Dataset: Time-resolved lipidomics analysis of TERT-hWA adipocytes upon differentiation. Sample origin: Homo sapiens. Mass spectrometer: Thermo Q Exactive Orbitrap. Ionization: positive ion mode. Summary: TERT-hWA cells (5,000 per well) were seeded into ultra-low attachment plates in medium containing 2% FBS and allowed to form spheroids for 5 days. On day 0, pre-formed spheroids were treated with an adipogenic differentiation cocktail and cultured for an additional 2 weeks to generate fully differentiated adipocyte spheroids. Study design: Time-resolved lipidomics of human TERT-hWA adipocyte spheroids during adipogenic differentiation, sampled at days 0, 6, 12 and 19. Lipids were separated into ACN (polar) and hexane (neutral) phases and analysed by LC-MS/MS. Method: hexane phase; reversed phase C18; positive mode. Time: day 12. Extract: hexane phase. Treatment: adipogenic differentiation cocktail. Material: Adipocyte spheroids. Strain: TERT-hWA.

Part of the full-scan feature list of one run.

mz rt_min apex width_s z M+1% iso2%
358.2232 33.47 7.6e3 25 - - -
334.9157 33.52 3.1e4 66 - - -
258.9301 33.52 1.3e4 93 - - -
368.9395 33.52 8.5e3 30 - - -
624.7336 33.52 7.8e3 25 - - -
381.8996 33.56 1.7e4 52 - - -
416.8150 33.56 1.1e4 47 - - -
384.8328 33.56 8.8e3 47 - - -
371.8658 33.56 8.6e3 33 - - -
380.2654 33.56 7.7e3 19 - - -
419.3170 33.56 7.6e3 25 - - -
300.0250 33.61 1.4e4 60 - - -
447.2843 33.61 9.8e3 30 - - -
311.9738 33.61 8.7e3 44 - - -
353.0002 33.61 8.7e3 55 - - -
350.3275 33.61 7.8e3 22 - - -
354.9374 33.65 1.1e4 79 - - -
491.8123 33.65 1.0e4 85 - - -
690.7709 33.65 8.1e3 71 - - -
290.1604 33.65 7.8e3 30 - - -
376.8210 33.70 1.3e4 71 - - -
351.9868 33.70 9.3e3 38 - - -
268.1918 33.70 8.2e3 66 - - -
406.2454 33.70 7.5e3 41 - - -
370.9158 33.74 1.4e4 71 - - -
436.9300 33.74 7.5e3 33 - - -
436.8789 33.79 1.3e4 60 - - -
394.8315 33.79 9.2e3 44 - - -
403.8327 33.84 1.3e4 90 - - -
463.8908 33.84 1.1e4 66 - - -
298.0641 33.84 9.5e3 71 - - -
266.2333 33.84 8.9e3 38 - - -
283.8673 33.84 8.0e3 101 - - -
634.7582 33.88 1.3e4 71 - - -
616.8272 33.88 1.1e4 55 - - -
328.2132 33.93 9.9e3 63 - - -
406.8992 33.93 7.5e3 41 - - -
584.7004 33.97 1.1e4 88 - - -
307.2476 33.97 9.6e3 96 - - -
305.9938 34.02 1.3e4 74 - - -
484.8950 34.02 9.0e3 74 - - -
275.1181 34.02 7.5e3 22 - - -
251.0008 34.06 9.7e3 93 - - -
525.8654 34.06 9.7e3 63 - - -
546.7520 34.06 8.6e3 52 - - -
376.2343 34.06 8.4e3 60 - - -
280.1911 34.06 7.4e3 16 - - -
622.7840 34.11 1.2e4 71 - - -
390.2497 34.11 1.0e4 66 - - -
500.7264 34.11 9.0e3 79 - - -
347.8996 34.11 8.0e3 44 - - -
298.2231 34.16 7.9e3 60 - - -
419.3168 34.16 7.9e3 19 - - -
271.1703 34.20 1.1e4 24 - - -
410.9513 34.25 1.0e4 85 - - -
436.7587 34.29 1.0e4 85 - - -
404.2656 34.29 1.0e4 63 - - -
315.2731 34.29 9.4e3 71 - - -
396.8697 34.34 1.0e4 55 - - -
328.2340 34.34 9.3e3 96 - - -
453.8012 34.38 7.7e3 52 - - -
329.3252 34.43 8.3e3 27 - - -
302.2697 34.43 8.2e3 22 - - -
370.8188 34.47 1.0e4 65 - - -
416.8153 34.47 8.6e3 22 - - -
257.9332 34.47 8.6e3 76 - - -
609.3809 34.52 1.0e4 36 - - -
313.8708 34.52 7.9e3 46 - - -
406.2455 34.57 8.5e3 19 - - -
296.1864 34.57 8.4e3 16 - - -
342.8292 34.57 8.2e3 22 - - -
543.8437 34.57 8.1e3 30 - - -
287.2007 34.61 8.2e3 36 - - -
328.1146 34.66 9.0e3 46 - - -
562.7581 34.79 1.1e4 36 - - -
266.2331 34.79 8.6e3 41 - - -
